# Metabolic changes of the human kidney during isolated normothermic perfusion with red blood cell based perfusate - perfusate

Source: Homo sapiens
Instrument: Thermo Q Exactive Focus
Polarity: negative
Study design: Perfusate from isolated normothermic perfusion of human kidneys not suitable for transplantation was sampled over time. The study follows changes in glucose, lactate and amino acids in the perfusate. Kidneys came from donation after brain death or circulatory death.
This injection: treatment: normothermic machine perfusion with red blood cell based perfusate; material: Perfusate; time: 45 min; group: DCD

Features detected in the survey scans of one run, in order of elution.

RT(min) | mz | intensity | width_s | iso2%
14.85 | 174.894 | 1.9e5 | 3 | -
14.85 | 125.900 | 3.7e4 | 7 | -
14.88 | 103.040 | 1.6e5 | 158 | -
14.88 | 76.970 | 5.1e4 | 2 | -
14.93 | 78.958 | 1.9e5 | 7 | -
14.94 | 76.970 | 5.3e4 | 2 | -
14.96 | 175.020 | 1.8e5 | 5 | -
14.96 | 119.070 | 4.5e4 | 11 | -
14.97 | 76.970 | 6.4e4 | 4 | -
14.99 | 125.900 | 3.8e4 | 6 | -
15.00 | 84.009 | 4.9e4 | 27 | -
15.00 | 174.895 | 2.0e5 | 12 | -
15.00 | 119.000 | 5.1e4 | 6 | -
15.02 | 78.959 | 1.8e5 | 6 | -
15.02 | 175.005 | 3.8e4 | 6 | -
15.06 | 78.958 | 1.8e5 | 5 | -
15.07 | 125.900 | 3.9e4 | 5 | -
15.11 | 111.009 | 6.6e4 | 11 | -
15.11 | 85.029 | 5.6e4 | 234 | -
15.11 | 76.970 | 5.7e4 | 7 | -
15.11 | 144.111 | 4.2e4 | 92 | -
15.13 | 174.893 | 1.6e5 | 11 | -
15.15 | 90.028 | 6.2e4 | 167 | -
15.15 | 92.034 | 2.3e5 | 56 | -
15.16 | 78.958 | 1.9e5 | 5 | -
15.17 | 175.006 | 3.6e4 | 9 | -
15.17 | 174.908 | 3.6e4 | 6 | -
15.20 | 125.900 | 3.7e4 | 9 | -
15.21 | 78.958 | 1.3e5 | 2 | -
15.21 | 119.070 | 4.9e4 | 14 | -
15.21 | 221.067 | 3.6e4 | 97 | -
15.22 | 78.958 | 1.9e5 | 9 | -
15.26 | 118.999 | 4.2e4 | 3 | -
15.27 | 76.970 | 5.4e4 | 8 | -
15.27 | 125.900 | 3.5e4 | 4 | -
15.27 | 174.906 | 3.4e4 | 21 | -
15.30 | 113.024 | 3.2e4 | 78 | -
15.31 | 78.958 | 1.7e5 | 6 | -
15.32 | 76.970 | 6.1e4 | 3 | -
15.33 | 125.900 | 3.2e4 | 7 | -
15.34 | 117.019 | 7.7e4 | 352 | -
15.35 | 119.000 | 5.3e4 | 10 | -
15.36 | 78.958 | 1.9e5 | 5 | -
15.37 | 78.958 | 1.6e5 | 1 | -
15.37 | 136.991 | 6.3e4 | 53 | -
15.39 | 78.959 | 1.2e5 | 3 | -
15.42 | 174.900 | 4.6e4 | 10 | -
15.42 | 196.903 | 3.2e4 | 8 | -
15.43 | 175.019 | 1.9e5 | 25 | -
15.43 | 175.021 | 6.8e4 | 4 | -
15.45 | 125.900 | 3.4e4 | 9 | -
15.45 | 78.958 | 2.0e5 | 7 | -
15.46 | 358.906 | 4.9e4 | 228 | -
15.48 | 76.970 | 6.0e4 | 5 | -
15.49 | 118.999 | 4.9e4 | 24 | -
15.50 | 174.893 | 1.6e5 | 8 | -
15.51 | 78.958 | 1.8e5 | 4 | -
15.52 | 76.970 | 5.4e4 | 2 | -
15.54 | 92.034 | 2.3e5 | 29 | -
15.54 | 78.959 | 1.7e5 | 4 | -
15.55 | 84.009 | 4.2e4 | 15 | -
15.55 | 174.895 | 2.0e5 | 43 | -
15.56 | 78.958 | 1.6e5 | 1 | -
15.56 | 199.957 | 4.1e4 | 11 | -
15.56 | 175.005 | 3.4e4 | 18 | -
15.57 | 272.888 | 1.6e5 | 239 | -
15.57 | 196.903 | 4.1e4 | 10 | -
15.58 | 78.958 | 1.7e5 | 3 | -
15.58 | 174.900 | 3.8e4 | 3 | -
15.59 | 174.907 | 3.8e4 | 21 | -
15.62 | 96.977 | 8.6e4 | 68 | -
15.64 | 217.854 | 9.8e4 | 23 | -
15.64 | 76.970 | 6.8e4 | 10 | -
15.64 | 122.025 | 3.7e4 | 150 | -
15.65 | 174.908 | 3.5e4 | 12 | -
15.65 | 294.831 | 1.0e5 | 25 | -
15.66 | 78.958 | 1.7e5 | 3 | -
15.66 | 214.860 | 4.7e4 | 23 | -
15.66 | 125.900 | 3.4e4 | 5 | -
15.67 | 228.009 | 3.6e4 | 5 | -
15.68 | 174.898 | 9.2e4 | 6 | -
15.68 | 256.871 | 7.2e4 | 213 | -
15.72 | 196.904 | 4.7e4 | 12 | -
15.73 | 78.959 | 1.2e5 | 5 | -
15.74 | 125.900 | 3.4e4 | 2 | -
15.74 | 175.020 | 1.5e5 | 3 | -
15.78 | 78.958 | 1.7e5 | 9 | -
15.78 | 125.900 | 3.4e4 | 6 | -
15.79 | 174.899 | 6.7e4 | 10 | -
15.81 | 136.991 | 6.0e4 | 14 | -
15.82 | 78.958 | 1.6e5 | 3 | -
15.83 | 175.018 | 1.6e5 | 5 | -
15.86 | 78.958 | 1.6e5 | 4 | -
15.91 | 131.083 | 2.3e5 | 27 | -
15.92 | 174.893 | 1.4e5 | 2 | -
15.92 | 78.958 | 1.6e5 | 7 | -
15.95 | 175.019 | 1.7e5 | 3 | -
15.98 | 183.130 | 1.6e5 | 23 | -
15.98 | 185.140 | 7.7e4 | 21 | -
16.00 | 174.896 | 1.3e5 | 2 | -
16.00 | 125.900 | 4.0e4 | 2 | -
16.03 | 118.999 | 4.8e4 | 15 | -
16.03 | 348.104 | 1.1e5 | 74 | -
16.04 | 174.899 | 6.4e4 | 7 | -
16.05 | 76.970 | 6.6e4 | 11 | -
16.06 | 140.121 | 6.5e4 | 19 | -
16.06 | 156.895 | 3.2e4 | 11 | -
16.07 | 78.958 | 1.6e5 | 12 | -
16.08 | 96.977 | 8.3e4 | 17 | -
16.09 | 175.020 | 1.5e5 | 4 | -
16.09 | 119.071 | 4.8e4 | 6 | -
16.10 | 272.882 | 4.2e4 | 12 | -
16.11 | 159.078 | 3.2e4 | 6 | -
16.12 | 78.958 | 1.6e5 | 10 | -
16.16 | 76.970 | 6.1e4 | 2 | -
16.18 | 175.018 | 1.6e5 | 2 | -
16.18 | 119.069 | 5.6e4 | 4 | -
16.18 | 76.970 | 5.5e4 | 2 | -
16.20 | 125.900 | 3.4e4 | 14 | -
16.21 | 119.071 | 5.0e4 | 3 | -
16.22 | 124.040 | 7.8e4 | 241 | -
16.22 | 78.958 | 1.6e5 | 10 | -
16.23 | 174.895 | 1.6e5 | 5 | -
16.23 | 119.000 | 5.2e4 | 5 | -
16.28 | 78.958 | 1.6e5 | 3 | -
16.29 | 174.900 | 4.5e4 | 6 | -
16.30 | 78.958 | 1.6e5 | 6 | -
16.32 | 174.896 | 1.5e5 | 10 | -
16.32 | 119.001 | 4.9e4 | 6 | -
16.33 | 96.977 | 9.4e4 | 58 | -
16.34 | 76.970 | 6.8e4 | 17 | -
16.34 | 174.908 | 3.3e4 | 23 | -
16.36 | 92.034 | 2.6e5 | 154 | -
16.36 | 174.893 | 1.3e5 | 6 | -
16.36 | 131.071 | 6.8e4 | 117 | -
16.39 | 136.991 | 6.4e4 | 81 | -
16.42 | 175.018 | 1.5e5 | 3 | -
16.42 | 78.959 | 1.4e5 | 6 | -
16.43 | 78.958 | 1.6e5 | 10 | -
16.44 | 174.894 | 1.5e5 | 1 | -
16.44 | 119.001 | 5.5e4 | 3 | -
16.45 | 119.070 | 5.1e4 | 2 | -
16.46 | 78.958 | 1.5e5 | 4 | -
16.48 | 175.019 | 1.5e5 | 4 | -
16.48 | 125.900 | 3.4e4 | 3 | -
16.48 | 174.900 | 4.9e4 | 16 | -
16.49 | 174.894 | 1.6e5 | 1 | -
16.51 | 175.020 | 1.3e5 | 2 | -
16.51 | 76.970 | 6.5e4 | 4 | -
16.51 | 119.070 | 5.3e4 | 1 | -
16.54 | 125.900 | 3.2e4 | 4 | -
16.55 | 78.958 | 1.4e5 | 7 | -
16.57 | 129.019 | 2.6e5 | 179 | -
16.58 | 174.896 | 1.6e5 | 4 | -
16.58 | 119.071 | 4.6e4 | 4 | -
16.58 | 78.958 | 7.7e4 | 3 | -
16.60 | 174.893 | 1.3e5 | 3 | -
16.60 | 76.970 | 6.6e4 | 7 | -
16.61 | 78.958 | 1.5e5 | 2 | -
16.63 | 78.958 | 1.6e5 | 6 | -
16.63 | 125.900 | 3.9e4 | 4 | -
16.64 | 174.895 | 1.6e5 | 2 | -
16.64 | 119.001 | 5.3e4 | 4 | -
16.72 | 174.894 | 1.5e5 | 7 | -
16.72 | 118.999 | 5.3e4 | 7 | -
16.72 | 78.958 | 1.5e5 | 11 | -
16.73 | 175.018 | 1.5e5 | 8 | -
16.73 | 76.970 | 7.0e4 | 6 | -
16.75 | 101.024 | 1.3e5 | 346 | -
16.77 | 174.894 | 1.5e5 | 4 | -
16.77 | 224.096 | 6.1e4 | 416 | -
16.77 | 119.000 | 5.2e4 | 5 | -
16.82 | 78.958 | 1.4e5 | 5 | -
16.82 | 119.069 | 5.7e4 | 3 | -
16.83 | 174.900 | 4.3e4 | 10 | -
16.84 | 90.028 | 6.4e4 | 144 | -
16.85 | 174.896 | 1.4e5 | 8 | -
16.86 | 76.970 | 7.1e4 | 7 | -
16.86 | 125.900 | 3.6e4 | 10 | -
16.89 | 111.009 | 7.6e4 | 229 | -
16.90 | 78.958 | 1.4e5 | 9 | -
16.91 | 175.019 | 1.5e5 | 5 | -
16.91 | 119.070 | 5.5e4 | 5 | -
16.92 | 374.866 | 3.5e4 | 20 | -
16.93 | 119.001 | 5.3e4 | 7 | -
16.95 | 119.069 | 5.1e4 | 5 | -
16.99 | 174.899 | 4.5e4 | 2 | -
17.01 | 174.894 | 1.5e5 | 5 | -
17.01 | 78.958 | 1.4e5 | 4 | -
17.01 | 119.000 | 5.2e4 | 5 | -
17.04 | 276.887 | 5.8e4 | 205 | -
17.04 | 174.900 | 4.4e4 | 7 | -
17.05 | 175.018 | 1.4e5 | 5 | -
17.05 | 78.959 | 1.1e5 | 7 | -
17.06 | 119.070 | 5.7e4 | 5 | -
17.07 | 76.970 | 6.5e4 | 12 | -
17.07 | 74.033 | 4.1e4 | 73 | -
17.08 | 174.893 | 1.4e5 | 4 | -
17.10 | 175.020 | 1.2e5 | 2 | -
17.10 | 119.071 | 4.7e4 | 2 | -
17.14 | 119.000 | 4.7e4 | 4 | -
17.15 | 174.895 | 1.4e5 | 9 | -
17.16 | 131.071 | 6.4e4 | 170 | -
17.16 | 125.900 | 3.3e4 | 1 | -
17.18 | 434.833 | 3.7e4 | 131 | -
17.18 | 125.900 | 3.3e4 | 13 | -
17.22 | 78.958 | 1.4e5 | 12 | -
17.22 | 115.040 | 1.3e5 | 415 | -
17.23 | 174.892 | 7.6e4 | 2 | -
17.24 | 175.019 | 1.5e5 | 8 | -
17.24 | 78.958 | 8.1e4 | 1 | -
17.24 | 119.070 | 5.7e4 | 8 | -
17.25 | 174.893 | 1.0e5 | 2 | -
17.28 | 171.103 | 1.3e5 | 633 | -
17.28 | 305.875 | 3.4e4 | 2 | -
17.28 | 174.895 | 1.4e5 | 4 | -
17.30 | 175.020 | 8.4e4 | 1 | -
17.30 | 119.000 | 5.5e4 | 9 | -
17.36 | 234.976 | 1.1e5 | 321 | -
17.36 | 145.051 | 3.2e4 | 22 | -
17.38 | 78.958 | 1.5e5 | 11 | -
17.39 | 120.035 | 1.6e5 | 421 | -
17.41 | 276.880 | 9.0e4 | 251 | -
17.41 | 151.040 | 4.0e4 | 303 | -
17.42 | 175.006 | 3.3e4 | 8 | -
17.42 | 175.017 | 1.4e5 | 3 | -
17.42 | 119.069 | 5.4e4 | 3 | -
17.42 | 174.899 | 4.4e4 | 14 | -
17.42 | 125.900 | 3.4e4 | 7 | -
17.45 | 76.970 | 6.3e4 | 3 | -
17.47 | 136.991 | 6.5e4 | 20 | -
17.50 | 175.019 | 1.4e5 | 4 | -
17.50 | 119.070 | 5.9e4 | 4 | -
17.50 | 174.892 | 9.3e4 | 3 | -
17.51 | 118.999 | 4.2e4 | 3 | -
17.52 | 445.034 | 3.2e4 | 41 | -
17.53 | 175.020 | 1.3e5 | 4 | -
17.53 | 119.070 | 4.7e4 | 3 | -
17.55 | 76.970 | 6.6e4 | 8 | -
17.57 | 174.895 | 1.4e5 | 12 | -
17.57 | 119.000 | 5.3e4 | 8 | -
17.59 | 175.017 | 1.1e5 | 3 | -
17.59 | 125.900 | 3.2e4 | 8 | -
17.60 | 76.970 | 6.3e4 | 4 | -
17.61 | 96.977 | 9.5e4 | 34 | -
17.63 | 78.958 | 1.4e5 | 23 | -
17.63 | 175.016 | 8.2e4 | 1 | -
17.63 | 119.000 | 5.2e4 | 3 | -
17.67 | 76.970 | 6.6e4 | 1 | -
17.68 | 78.959 | 1.2e5 | 2 | -
17.70 | 76.970 | 6.2e4 | 7 | -
17.70 | 119.069 | 5.3e4 | 4 | -
17.70 | 175.018 | 1.4e5 | 4 | -
17.73 | 174.896 | 1.3e5 | 8 | -
17.73 | 119.001 | 5.0e4 | 8 | -
17.75 | 78.958 | 1.2e5 | 7 | -
17.77 | 175.016 | 6.0e4 | 3 | -
17.78 | 174.893 | 9.8e4 | 2 | -
17.78 | 96.977 | 8.5e4 | 5 | -
17.79 | 174.899 | 4.0e4 | 14 | -
17.80 | 76.970 | 7.1e4 | 1 | -
17.82 | 105.019 | 1.3e5 | 112 | -
17.83 | 76.970 | 5.8e4 | 2 | -
17.83 | 236.971 | 4.7e4 | 221 | -
17.84 | 175.019 | 1.4e5 | 9 | -
17.86 | 76.970 | 6.4e4 | 2 | -
17.86 | 78.958 | 1.4e5 | 6 | -
17.86 | 174.895 | 1.3e5 | 1 | -
17.86 | 175.020 | 1.0e5 | 1 | -
17.86 | 119.071 | 3.9e4 | 1 | -
17.91 | 78.959 | 1.2e5 | 6 | -
17.91 | 76.970 | 6.4e4 | 5 | -
17.91 | 174.899 | 4.7e4 | 4 | -
17.91 | 117.056 | 3.8e4 | 154 | -
17.92 | 175.021 | 7.6e4 | 1 | -
17.92 | 151.061 | 4.6e4 | 232 | -
17.96 | 174.894 | 1.4e5 | 8 | -
17.96 | 175.021 | 8.4e4 | 1 | -
17.96 | 119.000 | 5.2e4 | 10 | -
17.96 | 119.071 | 3.4e4 | 2 | -
17.99 | 125.900 | 3.4e4 | 9 | -
18.02 | 174.895 | 1.3e5 | 2 | -
18.02 | 119.001 | 5.5e4 | 2 | -
18.03 | 78.958 | 1.4e5 | 7 | -
18.05 | 76.970 | 7.4e4 | 6 | -
18.06 | 174.893 | 1.2e5 | 3 | -
18.08 | 78.958 | 1.3e5 | 8 | -
18.10 | 125.900 | 3.4e4 | 10 | -
18.13 | 76.970 | 6.4e4 | 5 | -
18.14 | 175.020 | 1.1e5 | 4 | -
18.14 | 157.006 | 1.1e5 | 500 | -
18.14 | 119.070 | 4.7e4 | 3 | -
18.16 | 174.895 | 1.2e5 | 9 | -
18.16 | 76.970 | 6.2e4 | 1 | -
18.20 | 118.999 | 5.1e4 | 3 | -
18.20 | 245.015 | 1.1e5 | 268 | -
18.21 | 78.958 | 1.3e5 | 13 | -
18.22 | 119.069 | 5.2e4 | 6 | -
18.22 | 175.018 | 1.2e5 | 6 | -
18.23 | 92.034 | 2.4e5 | 75 | -
18.26 | 174.893 | 1.0e5 | 2 | -
18.26 | 174.899 | 4.2e4 | 7 | -
18.27 | 228.004 | 9.8e4 | 316 | -
18.28 | 229.002 | 8.0e4 | 245 | -
18.28 | 174.895 | 1.2e5 | 16 | -
18.29 | 96.970 | 2.5e5 | 301 | -
18.32 | 78.958 | 1.3e5 | 16 | -
18.33 | 103.040 | 1.8e5 | 261 | -
18.33 | 78.959 | 8.1e4 | 12 | -
18.36 | 342.947 | 4.5e4 | 70 | -
18.39 | 174.899 | 3.7e4 | 9 | -
18.41 | 76.970 | 6.6e4 | 9 | -
18.43 | 76.970 | 7.5e4 | 3 | -
18.44 | 174.896 | 7.8e4 | 5 | -
18.47 | 119.000 | 5.6e4 | 37 | -
18.47 | 360.958 | 7.4e4 | 256 | -
18.48 | 148.973 | 4.1e4 | 138 | -
18.50 | 119.069 | 5.3e4 | 10 | -
18.50 | 175.020 | 9.6e4 | 6 | -
18.50 | 167.987 | 5.1e4 | 201 | -
18.50 | 122.025 | 3.8e4 | 117 | -
18.52 | 196.895 | 1.0e5 | 235 | -
18.53 | 162.982 | 7.5e4 | 608 | -
18.53 | 76.970 | 7.4e4 | 5 | -
18.53 | 324.937 | 6.1e4 | 64 | -
18.53 | 412.826 | 5.1e4 | 37 | -
18.53 | 114.936 | 3.6e4 | 122 | -
18.57 | 334.848 | 2.3e5 | 77 | -
18.57 | 174.895 | 1.0e5 | 17 | -
18.57 | 78.959 | 7.3e4 | 5 | -
18.62 | 173.072 | 6.2e4 | 382 | -
18.63 | 76.970 | 7.6e4 | 3 | -
18.64 | 96.977 | 1.2e5 | 58 | -
18.66 | 313.900 | 4.7e4 | 26 | -
18.67 | 140.986 | 1.1e5 | 295 | -
18.68 | 335.848 | 4.1e4 | 54 | -
18.69 | 76.970 | 7.6e4 | 1 | -
18.69 | 258.877 | 3.2e4 | 52 | -
18.69 | 175.019 | 8.0e4 | 11 | -
18.71 | 368.944 | 6.8e4 | 64 | -
18.72 | 76.970 | 7.4e4 | 2 | -
18.73 | 168.980 | 1.5e5 | 368 | -
18.74 | 372.868 | 4.4e4 | 39 | -
18.74 | 125.900 | 3.5e4 | 5 | -
18.75 | 408.889 | 9.4e4 | 49 | -
18.75 | 331.910 | 7.9e4 | 54 | -
18.75 | 202.036 | 4.2e4 | 87 | -
18.75 | 372.971 | 4.2e4 | 44 | -
18.76 | 235.923 | 1.0e5 | 53 | -
18.76 | 76.970 | 8.2e4 | 3 | -
18.76 | 236.920 | 7.9e4 | 57 | -
18.76 | 143.071 | 7.1e4 | 416 | -
18.76 | 332.084 | 1.3e5 | 427 | -
18.76 | 254.938 | 4.2e4 | 56 | -
18.77 | 430.837 | 7.4e4 | 42 | -
18.77 | 78.959 | 6.5e4 | 22 | -
18.78 | 125.900 | 3.4e4 | 8 | -
18.78 | 294.890 | 1.4e5 | 60 | -
18.78 | 348.104 | 1.3e5 | 207 | -
18.78 | 294.993 | 1.3e5 | 57 | -
18.78 | 265.148 | 7.1e4 | 89 | -
18.79 | 253.933 | 9.1e4 | 50 | -
18.80 | 314.898 | 3.6e4 | 48 | -
18.80 | 76.970 | 8.0e4 | 2 | -
18.81 | 294.831 | 5.0e4 | 53 | -
18.81 | 293.997 | 3.5e4 | 44 | -
18.83 | 390.878 | 6.4e4 | 45 | -
18.83 | 76.970 | 8.8e4 | 1 | -
18.83 | 136.991 | 6.8e4 | 205 | -
18.84 | 156.012 | 6.2e4 | 389 | -
18.85 | 266.909 | 4.2e4 | 68 | -
18.85 | 467.047 | 3.2e4 | 37 | -
18.86 | 158.952 | 3.6e4 | 10 | -
18.86 | 343.995 | 3.0e5 | 59 | -
18.86 | 156.998 | 2.9e5 | 463 | -
18.86 | 356.907 | 5.5e4 | 42 | -
18.86 | 119.070 | 5.4e4 | 10 | -
18.88 | 96.977 | 1.2e5 | 8 | -
18.89 | 167.983 | 2.2e5 | 357 | -
18.89 | 175.017 | 5.9e4 | 8 | -
18.89 | 298.895 | 3.9e4 | 31 | -
18.90 | 119.001 | 4.4e4 | 5 | -
18.90 | 174.899 | 3.7e4 | 3 | -
18.91 | 76.970 | 9.4e4 | 4 | -
18.91 | 125.900 | 3.5e4 | 4 | -
18.93 | 156.005 | 1.8e5 | 539 | -
18.94 | 180.900 | 1.1e5 | 270 | -
18.94 | 228.009 | 3.3e4 | 7 | -
18.96 | 344.998 | 3.5e4 | 50 | -
18.96 | 76.970 | 8.8e4 | 3 | -
18.98 | 254.931 | 6.9e4 | 60 | -
18.98 | 428.911 | 3.7e4 | 51 | -
18.98 | 270.926 | 3.2e4 | 26 | -
18.99 | 125.900 | 3.7e4 | 5 | -
19.00 | 174.895 | 4.7e4 | 4 | -
19.01 | 76.970 | 9.3e4 | 2 | -
19.01 | 174.899 | 3.8e4 | 9 | -
19.02 | 119.000 | 4.6e4 | 3 | -
19.02 | 125.900 | 3.8e4 | 7 | -
19.03 | 96.960 | 8.3e4 | 54 | -
